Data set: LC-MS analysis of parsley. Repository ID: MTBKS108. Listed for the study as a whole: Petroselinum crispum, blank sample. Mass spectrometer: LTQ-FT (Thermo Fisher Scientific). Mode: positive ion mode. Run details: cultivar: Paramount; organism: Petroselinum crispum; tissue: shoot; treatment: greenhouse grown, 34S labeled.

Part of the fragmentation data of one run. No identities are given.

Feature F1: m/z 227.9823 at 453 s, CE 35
- 33-100%: 186.8110
- 0-8%: 211.0519, 210.0509, 209.0638

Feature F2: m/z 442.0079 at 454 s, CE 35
- 33-100%: 423.7424, 418.7627, 400.7909, 396.4046, 394.9619
- 8-33%: 424.3770, 397.4006, 382.6741, 365.0871, 315.3110

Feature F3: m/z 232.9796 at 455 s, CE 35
- 33-100%: 218.0022, 214.9945, 209.7911, 186.9336
- 8-33%: 214.0725, 204.9044, 188.9519, 176.9457, 173.2181, 171.9093
- 0-8%: 212.2439, 196.9439, 188.1564, 147.0327

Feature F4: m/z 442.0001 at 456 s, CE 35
- 33-100%: 401.1153, 368.7437, 355.1875, 342.0649, 315.1816, 190.9744, 165.1655
- 8-33%: 423.8588, 422.4203, 380.4496, 378.2020, 353.7371, 193.0497

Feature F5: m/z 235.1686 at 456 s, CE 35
- 33-100%: 193.8531, 179.0467
- 8-33%: 217.0178, 189.0191, 122.9340
- 0-8%: 211.8165, 207.0076, 191.0394, 176.9465, 175.0068, 163.1289, 145.0737, 135.0775, 104.9521

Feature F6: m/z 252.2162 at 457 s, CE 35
- 33-100%: 207.0772
- 8-33%: 233.9360, 210.9961
- 0-8%: 234.9894, 224.0755, 196.0748, 151.0872

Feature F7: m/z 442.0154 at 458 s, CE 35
- 33-100%: 412.0177, 401.0386, 386.9454, 383.1656, 368.1995, 361.1005, 350.3295, 320.3270, 312.7821, 306.7709, 301.1152, 259.1387, 183.0446
- 8-33%: 396.3167

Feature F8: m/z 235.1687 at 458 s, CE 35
- 33-100%: 193.8567, 179.0858
- 8-33%: 217.0886, 188.9530
- 0-8%: 211.8808, 207.0866, 190.9947, 174.9553, 163.1517, 145.0936, 123.0228

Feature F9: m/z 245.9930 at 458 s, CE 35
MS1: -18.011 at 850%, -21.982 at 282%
- 33-100%: 228.9784, 228.2218, 204.8716
- 8-33%: 227.2122, 217.2726, 200.9018, 200.0968, 186.9537
- 0-8%: 218.1819, 202.1632, 190.1325, 183.0035, 169.1483, 149.1129

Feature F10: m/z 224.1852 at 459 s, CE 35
- 33-100%: 207.1124, 182.8664
- 8-33%: 208.0699, 206.1778
- 0-8%: 200.9236, 195.9704, 178.0290, 164.0673

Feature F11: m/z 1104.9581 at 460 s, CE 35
- 33-100%: 1086.3262, 988.8455

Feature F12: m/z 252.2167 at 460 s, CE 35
- 33-100%: 207.1053
- 8-33%: 233.9986, 224.1360, 211.0066
- 0-8%: 235.0650, 208.0968, 193.1630, 150.9954

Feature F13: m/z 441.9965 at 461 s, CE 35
- 33-100%: 434.4861, 423.8618, 423.2155, 400.8216, 396.9331, 341.7942
- 8-33%: 395.9496, 340.3516, 334.2241, 309.1604, 282.7438, 270.9384, 221.1164

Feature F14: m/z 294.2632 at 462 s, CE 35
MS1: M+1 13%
- 33-100%: 249.0728
- 0-8%: 275.9894, 252.9250

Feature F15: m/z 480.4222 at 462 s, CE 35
- 33-100%: 462.9970, 449.5359, 438.7283, 433.8294, 376.1903
- 8-33%: 457.0351, 439.6747, 350.3329, 269.0108

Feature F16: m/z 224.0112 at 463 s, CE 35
- 33-100%: 206.9792, 182.8967
- 8-33%: 208.0511, 206.1084
- 0-8%: 196.0561, 195.1534, 177.8767, 165.0940, 152.1722

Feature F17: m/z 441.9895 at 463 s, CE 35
- 33-100%: 423.4335, 419.4166, 401.2600, 322.2775
- 8-33%: 424.7466, 405.3693, 396.0486, 395.2283, 368.7284, 235.2874, 226.1789

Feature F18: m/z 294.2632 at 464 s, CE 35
- 33-100%: 249.0445
- 0-8%: 275.9490, 252.9664

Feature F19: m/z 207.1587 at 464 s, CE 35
- 33-100%: 189.0975, 151.0885, 133.0048
- 8-33%: 147.0195, 145.0425, 128.9923, 88.9452
- 0-8%: 179.1222, 176.1134, 166.0219, 165.0199, 161.0503, 111.0169, 68.8995

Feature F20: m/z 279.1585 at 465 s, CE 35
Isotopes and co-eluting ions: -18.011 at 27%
- 33-100%: 261.0215, 204.8538, 148.9146
- 8-33%: 237.2076, 232.9578, 166.8433
- 0-8%: 237.9977, 235.1435, 223.1785, 221.2685, 219.1379, 215.1382, 204.1997, 201.1275

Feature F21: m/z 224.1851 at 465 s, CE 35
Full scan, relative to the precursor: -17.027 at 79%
- 33-100%: 207.1005, 182.9127
- 8-33%: 208.0787
- 0-8%: 206.1827, 200.9953, 195.9347, 178.0708, 164.9701, 163.8546

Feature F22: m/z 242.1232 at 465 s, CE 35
- 33-100%: 223.9318, 200.9973
- 8-33%: 225.0634, 200.1754, 197.0359, 196.0138, 182.9639, 182.0627
- 0-8%: 218.9582, 215.1802, 214.1463, 206.0461, 171.8190, 94.8840

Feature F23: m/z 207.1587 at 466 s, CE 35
- 33-100%: 189.0036, 151.1167, 145.0536, 133.0372
- 8-33%: 146.9044, 128.9076, 88.9952
- 0-8%: 191.0923, 179.1174, 176.0858, 149.0850, 122.9781, 118.9930, 111.0501

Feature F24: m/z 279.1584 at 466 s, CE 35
- 33-100%: 204.7990
- 8-33%: 261.0041, 166.9679, 149.0062
- 0-8%: 251.0934, 238.0333, 237.1451, 234.9743, 233.0254, 204.1328, 202.9231, 201.1039, 146.8552

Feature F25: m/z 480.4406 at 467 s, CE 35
- 33-100%: 462.9785, 460.9016, 459.8582, 454.0334, 449.1706, 437.9367, 434.7040, 399.6722, 391.4263, 367.1632, 301.2244, 250.8437, 238.2931, 195.8334

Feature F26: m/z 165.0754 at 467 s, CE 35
- 33-100%: 146.9017
- 8-33%: 128.9819, 68.8954
- 0-8%: 122.9207, 110.9867, 98.9177

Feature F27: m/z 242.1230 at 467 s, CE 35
- 33-100%: 223.9556, 200.9262
- 8-33%: 225.0872, 200.0493, 195.8853, 182.1453, 109.0037
- 0-8%: 222.0785, 197.9764, 179.0377, 164.0601, 158.9236, 143.9356, 122.1401

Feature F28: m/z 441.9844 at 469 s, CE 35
- 33-100%: 425.4542, 423.8441, 419.0836, 401.3292, 395.9526, 356.8671
- 8-33%: 383.1234, 286.8223

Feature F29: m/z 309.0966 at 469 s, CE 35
- 33-100%: 291.2822, 267.9084, 126.9982
- 8-33%: 281.1112, 273.2624, 263.1985, 251.1354, 243.0654, 203.0695, 196.9973, 175.2084, 165.0287, 147.0079, 116.9008

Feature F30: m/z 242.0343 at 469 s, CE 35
- 33-100%: 224.2204, 223.2515, 201.0280, 182.0781
- 8-33%: 221.1074, 213.2232, 206.1198, 205.0428, 197.1691, 195.1540, 183.1165, 164.0880, 129.0786
- 0-8%: 163.1554

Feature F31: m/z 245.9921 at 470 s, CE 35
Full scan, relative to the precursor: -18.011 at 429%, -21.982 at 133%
- 33-100%: 228.2110, 204.9144
- 8-33%: 229.0453, 227.2361, 217.0844, 202.9013, 201.0439, 199.8528, 189.1090, 183.0952
- 0-8%: 199.0073, 169.0815, 156.1733, 139.1428

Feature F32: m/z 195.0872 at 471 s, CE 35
- 33-100%: 137.9269
- 8-33%: 176.9990, 133.0729
- 0-8%: 167.1200, 163.0228, 151.0493, 109.9792, 88.9511

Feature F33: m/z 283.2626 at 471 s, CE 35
- 33-100%: 265.1255, 247.2097, 237.0483
- 8-33%: 267.0792, 254.9884, 241.9760, 241.1866, 176.9875, 165.0474, 149.1500, 135.1460, 123.0974, 109.1046, 94.9973

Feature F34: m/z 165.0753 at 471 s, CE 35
- 33-100%: 146.9075
- 8-33%: 128.9843, 68.9404
- 0-8%: 137.0514, 122.9600, 118.9995, 111.0075, 98.8635

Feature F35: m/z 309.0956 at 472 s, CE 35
- 33-100%: 290.9575, 164.9188, 126.9678
- 8-33%: 273.1534, 268.1212, 255.1574, 244.9509, 231.0802, 216.9875, 203.1390, 147.1562, 145.0219
- 0-8%: 209.1606, 174.9393

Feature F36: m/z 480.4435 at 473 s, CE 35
- 33-100%: 460.0773, 441.8087, 435.1623, 422.9682, 395.3341
- 8-33%: 466.4388, 463.3688, 461.9808, 439.7149, 433.8796, 408.9266, 377.1047, 376.3836, 351.1714

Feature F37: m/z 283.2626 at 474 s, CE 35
- 33-100%: 247.2048, 242.1044, 237.0568, 134.9469, 120.9487, 109.0311
- 8-33%: 255.0188, 241.1255, 223.1174, 177.1258, 163.1525, 148.9961, 133.0488, 95.0979

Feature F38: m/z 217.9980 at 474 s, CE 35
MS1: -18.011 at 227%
- 33-100%: 202.1098, 199.9614, 176.9319, 172.0213
- 8-33%: 203.0250, 201.0625, 190.0467, 189.0249, 173.9940, 173.0418, 155.0618
- 0-8%: 175.0586, 145.1440, 110.9730

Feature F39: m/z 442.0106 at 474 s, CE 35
- 33-100%: 424.3932, 419.4391, 404.3573, 400.8558, 329.1898, 315.2341, 238.2772
- 8-33%: 413.4284, 395.3255, 383.2882, 368.6566, 282.0051

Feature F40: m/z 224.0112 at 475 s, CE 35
- 33-100%: 207.0920, 182.8714
- 8-33%: 208.0904, 177.9672
- 0-8%: 206.1143, 205.1087, 196.1635, 193.0645, 177.0502, 165.0023, 164.0496, 163.2130, 153.0296

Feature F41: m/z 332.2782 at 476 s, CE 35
- 33-100%: 313.7734, 290.8898
- 8-33%: 315.3120, 314.7102, 291.8922, 287.0006, 272.9935, 269.1018, 255.8685, 254.8679, 227.1352, 199.2381, 111.0456, 106.8542

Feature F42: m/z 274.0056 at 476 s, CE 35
- 33-100%: 256.0745, 255.1524, 250.9753, 245.1561, 232.7664, 229.7432, 228.1094, 218.2198
- 8-33%: 246.2415, 242.0406, 224.8694, 174.0941, 161.9718, 149.9608

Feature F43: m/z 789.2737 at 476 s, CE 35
- 33-100%: 690.7000, 682.6047

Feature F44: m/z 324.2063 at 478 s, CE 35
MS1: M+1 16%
- 33-100%: 268.1217
- 0-8%: 279.0737, 212.0955

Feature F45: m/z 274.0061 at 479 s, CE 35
- 33-100%: 256.0706, 255.1851, 232.8639
- 8-33%: 245.2225, 232.0558, 228.0714, 214.8311, 214.0514, 211.1857, 189.0721, 184.8803, 162.9555, 153.1190, 115.1040

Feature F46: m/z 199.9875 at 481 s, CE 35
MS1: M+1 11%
- 33-100%: 158.9135
- 0-8%: 182.1063

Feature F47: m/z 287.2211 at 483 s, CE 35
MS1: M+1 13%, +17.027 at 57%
- 33-100%: 269.2234, 203.1104
- 8-33%: 245.9360, 245.2050, 243.0591, 241.0533, 225.0293, 223.0613, 202.2194, 201.0178, 187.0540, 181.1166, 174.8985, 163.0634

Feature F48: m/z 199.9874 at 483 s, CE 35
- 33-100%: 158.9432
- 0-8%: 181.9408, 111.1230

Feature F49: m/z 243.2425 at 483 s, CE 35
- 33-100%: 225.0879, 198.2243
- 8-33%: 215.1056, 201.9918, 201.1006, 187.1497, 183.0723, 153.1059, 142.1768
- 0-8%: 225.7688, 214.0059, 207.0928, 185.0419, 99.0489

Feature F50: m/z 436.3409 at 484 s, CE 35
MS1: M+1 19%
- 33-100%: 391.0882
- 8-33%: 390.4068
- 0-8%: 279.0464

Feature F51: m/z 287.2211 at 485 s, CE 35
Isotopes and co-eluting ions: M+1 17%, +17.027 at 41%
- 33-100%: 269.1923, 202.9925
- 8-33%: 259.1215, 224.9355, 174.9137
- 0-8%: 270.0150, 250.9802, 246.2426, 242.8004, 240.9490, 223.0609, 201.2424, 160.7998, 125.1201

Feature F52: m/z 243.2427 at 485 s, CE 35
- 33-100%: 225.0638, 202.0298, 198.2156
- 8-33%: 214.9706, 207.1906, 200.9828, 197.1124, 183.0579, 153.0127
- 0-8%: 226.9718, 226.2759, 164.9500, 143.1719, 133.0208

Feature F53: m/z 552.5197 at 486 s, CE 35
- 33-100%: 535.5578, 534.5391, 529.4313
- 8-33%: 505.6609, 471.4601, 371.1435

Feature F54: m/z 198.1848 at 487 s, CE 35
- 33-100%: 180.1630, 128.1160, 120.9937, 111.0532, 107.0964, 100.0625, 96.9914, 94.9621, 93.0598, 83.0225, 80.8775, 69.0222
- 8-33%: 114.1150, 79.0255

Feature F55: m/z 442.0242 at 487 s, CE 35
- 33-100%: 407.9433, 406.3468, 383.4013, 367.9169, 291.9086
- 8-33%: 423.2997, 418.4366, 399.4805, 398.1376, 342.0770, 248.9553, 175.0362, 134.9155

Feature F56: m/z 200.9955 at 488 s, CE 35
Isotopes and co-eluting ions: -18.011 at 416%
- 33-100%: 159.8921
- 8-33%: 183.0399, 154.9276
- 0-8%: 159.0737, 128.9451, 111.0383

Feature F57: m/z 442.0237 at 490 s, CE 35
- 33-100%: 418.4045, 401.4306, 398.9519, 397.0780, 396.0149, 382.7973, 367.8918
- 8-33%: 419.0930, 415.3958, 411.2510, 406.3959, 385.9153, 315.3048, 287.0810

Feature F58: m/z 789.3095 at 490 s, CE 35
- 33-100%: 770.7752, 709.5013

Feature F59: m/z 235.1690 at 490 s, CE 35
- 33-100%: 217.1041, 193.8635, 179.1172
- 8-33%: 188.9974, 123.0511
- 0-8%: 219.8154, 207.1384, 192.8115, 190.8534, 163.1973, 144.9782

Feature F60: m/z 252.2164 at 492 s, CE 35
- 33-100%: 207.1738
- 8-33%: 234.0048, 210.9642, 150.9876
- 0-8%: 235.1809, 224.1533

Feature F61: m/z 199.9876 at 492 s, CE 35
- 33-100%: 159.8756
- 8-33%: 182.9798, 155.0253
- 0-8%: 129.0077

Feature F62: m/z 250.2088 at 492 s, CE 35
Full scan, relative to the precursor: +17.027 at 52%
- 33-100%: 232.0581, 209.0203, 174.0536, 173.1698, 115.9234, 114.9296
- 8-33%: 232.9009, 226.8937, 207.0844, 204.1676, 194.0616, 180.1170, 175.7923, 135.9954

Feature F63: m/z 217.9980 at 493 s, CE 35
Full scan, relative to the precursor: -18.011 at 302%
- 33-100%: 203.0300, 202.0862, 200.0527, 176.8242, 172.0281
- 8-33%: 201.0193, 190.1481, 189.2209, 173.9543, 173.0309
- 0-8%: 194.8431, 171.0130, 155.0903, 143.1837

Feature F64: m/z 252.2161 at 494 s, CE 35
- 33-100%: 207.1568
- 8-33%: 234.0803, 210.9259
- 0-8%: 235.0633, 228.9698, 224.0349, 191.9840, 177.9785, 151.0293, 129.0524

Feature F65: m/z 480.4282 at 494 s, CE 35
- 33-100%: 461.7613, 439.8410, 436.9169, 433.7775, 382.2466, 347.0615, 262.0754, 199.1284
- 8-33%: 452.3244, 435.9757, 435.3640, 271.1186

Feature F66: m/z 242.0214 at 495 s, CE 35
- 33-100%: 200.9326, 200.0653, 195.9884, 183.0219
- 8-33%: 225.0781, 224.0006, 223.0440, 221.2053, 214.1192, 182.1765, 171.0919, 164.0049, 101.1284, 96.9741

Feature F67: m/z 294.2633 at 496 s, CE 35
- 33-100%: 249.1941
- 0-8%: 276.0786, 172.9086

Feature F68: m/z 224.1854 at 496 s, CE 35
- 33-100%: 207.0919, 182.8685
- 8-33%: 208.0958, 206.1497, 177.9440
- 0-8%: 200.7852, 196.0629, 179.9802, 164.9991, 164.1416

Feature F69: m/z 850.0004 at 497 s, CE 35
- 33-100%: 753.2067

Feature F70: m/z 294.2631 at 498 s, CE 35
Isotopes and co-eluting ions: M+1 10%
- 33-100%: 248.9713
- 0-8%: 252.8730, 172.8304

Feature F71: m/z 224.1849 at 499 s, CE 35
- 33-100%: 207.0432, 182.9201
- 8-33%: 207.9895, 206.1603, 178.0580
- 0-8%: 203.1667, 200.8394, 196.0590, 180.0587, 164.1813

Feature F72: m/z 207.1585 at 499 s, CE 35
- 33-100%: 189.0100, 151.0613, 145.0065, 133.0480
- 8-33%: 146.9107, 128.8821, 89.0261
- 0-8%: 190.8744, 179.0576, 176.1135, 149.1851, 111.0126, 82.9962, 68.9795

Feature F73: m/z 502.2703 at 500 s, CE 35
- 33-100%: 471.4464, 427.9192, 349.9712, 326.9988, 309.3174
- 8-33%: 457.3201, 441.7882

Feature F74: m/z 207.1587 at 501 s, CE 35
- 33-100%: 189.0748, 150.9519, 132.9702
- 8-33%: 146.9482, 145.0583, 128.9011, 88.9951
- 0-8%: 177.1885, 176.1382, 171.1133, 165.0143, 161.0665, 137.0555, 110.8874

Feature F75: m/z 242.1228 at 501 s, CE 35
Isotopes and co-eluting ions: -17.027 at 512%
- 33-100%: 225.0678, 224.1692, 183.0730, 182.1649, 164.1062
- 8-33%: 222.9429, 221.1688, 214.1461, 211.8061, 206.0107, 197.0482, 196.1995, 186.1190, 134.8931

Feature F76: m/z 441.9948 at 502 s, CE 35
- 33-100%: 424.2083, 423.2625, 367.7762, 315.1787, 307.0363
- 8-33%: 432.6642, 424.8168, 395.3845, 361.8104, 325.3310

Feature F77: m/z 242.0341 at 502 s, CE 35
- 33-100%: 223.8704, 200.9215
- 8-33%: 214.0626, 213.0343, 206.2005, 199.9807, 196.2334, 187.1024, 182.1966, 164.0843, 133.8871, 100.0132
- 0-8%: 177.1259, 96.9831

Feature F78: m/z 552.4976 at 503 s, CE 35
- 33-100%: 535.0505, 533.7984, 529.3648, 506.2045, 452.9667, 300.0120, 285.9352

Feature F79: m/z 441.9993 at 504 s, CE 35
- 33-100%: 411.3800, 400.8861, 382.9431, 287.0002, 245.2870, 194.8597
- 8-33%: 368.9883, 231.9302

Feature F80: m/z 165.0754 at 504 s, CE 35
- 33-100%: 146.9081
- 8-33%: 128.9815, 68.9906
- 0-8%: 137.0457, 123.0031, 111.0507, 109.0133, 98.9108, 82.9858, 80.9687

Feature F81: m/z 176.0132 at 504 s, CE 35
- 33-100%: 157.9706, 134.9440
- 8-33%: 148.0131, 129.9947
- 0-8%: 166.8674, 161.0273, 158.9523, 155.1251, 152.9340, 137.0162, 133.0217

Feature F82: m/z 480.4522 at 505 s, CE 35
- 33-100%: 463.2829, 462.3697, 461.7530, 444.9223, 437.0112
- 8-33%: 470.7632, 438.0453, 433.8055, 375.9510, 318.8390, 228.1913

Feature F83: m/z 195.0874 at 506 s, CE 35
- 33-100%: 138.0469
- 8-33%: 176.9650
- 0-8%: 167.0753, 151.1566, 148.9854, 132.9299, 88.9384

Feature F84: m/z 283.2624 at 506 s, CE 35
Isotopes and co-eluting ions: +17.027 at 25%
- 33-100%: 265.2245, 247.2007, 237.0017
- 8-33%: 254.9786, 241.9188, 241.1019, 177.1232, 149.0885, 133.0289, 121.0523, 94.9477
- 0-8%: 163.1536, 122.9615, 108.9682

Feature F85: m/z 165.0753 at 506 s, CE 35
- 33-100%: 146.9973
- 8-33%: 128.9968, 68.9413
- 0-8%: 137.0072, 123.0231, 121.0282, 110.9644, 98.9737, 82.9728, 80.9584

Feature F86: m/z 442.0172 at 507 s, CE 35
- 33-100%: 411.7063, 401.3388, 397.2853, 396.1065, 382.9355
- 8-33%: 425.2302, 424.4341, 423.3748, 418.2624, 395.1164, 379.1189, 308.2253, 223.1510, 217.2056

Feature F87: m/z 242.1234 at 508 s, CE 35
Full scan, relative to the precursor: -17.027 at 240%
- 33-100%: 200.7735
- 8-33%: 224.0264, 196.2158, 186.2055, 183.0520, 182.2346, 163.9781
- 0-8%: 232.7521, 225.1819, 213.9438, 179.2174, 178.0471, 174.0335, 150.0555

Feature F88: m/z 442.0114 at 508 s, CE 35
- 33-100%: 433.1728, 423.8468, 419.8945, 419.1325, 410.4490, 400.8037, 381.8499, 375.3544, 366.7802, 354.7739, 322.9404
- 8-33%: 378.2414, 271.2544, 231.0481

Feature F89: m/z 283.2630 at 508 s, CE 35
- 33-100%: 265.2153, 247.2166, 237.0047
- 8-33%: 255.0078, 241.9634, 241.0853, 212.9560, 177.1293, 149.1135, 137.0938, 135.1020, 121.0111, 95.0526
- 0-8%: 171.0448

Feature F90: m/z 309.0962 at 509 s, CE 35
- 33-100%: 291.1033, 267.9350, 126.9920
- 8-33%: 281.0853, 263.1671, 251.1341, 244.8965, 243.0896, 233.0819, 227.1839, 202.9147, 174.9559, 165.0546, 147.0533

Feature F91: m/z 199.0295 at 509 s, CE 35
- 33-100%: 181.1330, 121.0001, 111.0525, 106.9593, 96.8622, 95.0021, 92.9342, 82.9731, 80.9382, 68.9118
- 8-33%: 128.1013, 113.9736, 99.9319, 71.9929
